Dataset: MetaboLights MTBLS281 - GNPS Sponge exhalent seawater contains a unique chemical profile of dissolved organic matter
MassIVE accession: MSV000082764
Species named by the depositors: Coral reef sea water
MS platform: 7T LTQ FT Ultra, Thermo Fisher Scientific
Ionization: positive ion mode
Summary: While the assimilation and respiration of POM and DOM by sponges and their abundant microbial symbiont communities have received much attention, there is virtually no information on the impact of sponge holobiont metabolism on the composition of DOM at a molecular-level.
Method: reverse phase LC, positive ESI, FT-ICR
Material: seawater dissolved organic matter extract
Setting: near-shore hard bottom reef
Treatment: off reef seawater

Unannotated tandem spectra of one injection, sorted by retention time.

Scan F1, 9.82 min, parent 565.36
477.283:3 501.242:5 503.123:15 504.200:28 505.203:4 506.299:4 511.069:6 512.010:4 519.161:5 520.156:6 521.128:15 522.175:7 529.071:17 530.159:11 535.443:4 543.430:3 546.089:9 547.083:100 547.661:9 548.206:34 555.729:5 556.310:9

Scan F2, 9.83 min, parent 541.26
376.165:3 452.251:5 468.393:3 474.707:3 478.175:3 479.076:10 480.253:5 487.261:5 495.171:9 496.314:14 497.261:20 498.397:7 505.155:13 506.053:10 509.303:4 511.517:3 513.206:3 522.195:20 523.162:100 524.200:31 531.922:9

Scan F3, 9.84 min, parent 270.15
105.959:5 130.962:4 133.982:5 158.060:5 169.992:93 184.014:15 195.989:8 198.091:6 202.071:14 208.185:11 210.119:32 211.066:5 224.138:55 226.107:16 234.132:47 238.110:4 242.042:18 251.155:5 252.108:100 252.999:5

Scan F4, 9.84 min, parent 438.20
174.061:14 176.085:9 218.106:59 219.162:11 230.104:7 258.174:10 286.278:7 289.094:13 304.245:5 317.087:14 332.256:37 333.280:8 346.238:8 376.220:92 377.196:28 392.313:11 393.247:9 394.221:22 395.257:8 401.147:7 402.272:14 403.082:6 408.236:65 409.209:20 419.253:28 420.208:100 421.153:29 429.307:6

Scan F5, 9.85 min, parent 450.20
236.048:5 250.081:12 266.153:8 270.128:5 276.203:6 278.121:6 284.205:7 288.230:7 300.114:7 312.074:13 316.190:5 330.198:12 362.319:7 380.162:10 387.190:6 388.248:11 390.195:6 396.199:13 404.136:9 405.324:10 406.182:13 407.025:5 413.203:6 414.282:23 415.207:7 431.244:37 432.205:100 433.202:29

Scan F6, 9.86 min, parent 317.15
160.912:3 205.148:6 215.037:3 229.179:4 232.244:3 243.068:5 244.046:13 245.239:5 253.115:3 255.096:5 256.110:4 257.116:6 258.170:3 271.132:12 272.039:4 273.114:17 275.174:4 281.097:13 285.127:5 287.145:4 288.974:6 299.125:100 300.082:78 308.062:4 317.155:45

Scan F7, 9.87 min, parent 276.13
174.919:5 176.129:4 188.208:14 189.162:5 189.947:4 192.045:8 202.132:5 204.143:4 206.206:4 215.131:3 215.987:8 217.144:5 218.179:9 220.097:5 229.250:4 230.159:15 231.090:8 232.029:18 233.145:3 234.047:6 240.105:6 244.001:6 247.221:5 248.167:11 257.295:7 258.092:100 259.082:9 261.278:4

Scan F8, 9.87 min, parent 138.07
68.956:8 81.996:13 83.877:4 95.896:70 109.949:41 111.088:4 119.907:100 120.992:8

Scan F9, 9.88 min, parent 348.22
213.111:5 220.167:8 248.208:7 274.193:3 284.162:3 285.153:3 286.270:8 288.128:6 302.065:19 303.091:4 304.118:13 305.035:3 312.196:10 313.013:4 320.032:5 329.238:16 330.207:100 331.148:15 332.227:9 333.241:4 339.410:6

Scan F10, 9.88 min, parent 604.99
476.428:5 542.304:8 543.074:9 544.355:6 546.373:4 551.242:5 558.374:6 559.340:10 560.168:13 560.703:6 561.350:13 568.093:7 569.214:16 572.916:6 586.156:84 587.114:100 588.249:10 595.132:5

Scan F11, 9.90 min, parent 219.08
146.937:100 147.999:4 201.049:18

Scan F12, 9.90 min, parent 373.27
138.063:7 156.048:11 188.049:100 327.073:3 328.151:3 354.238:7 355.149:22 356.158:11
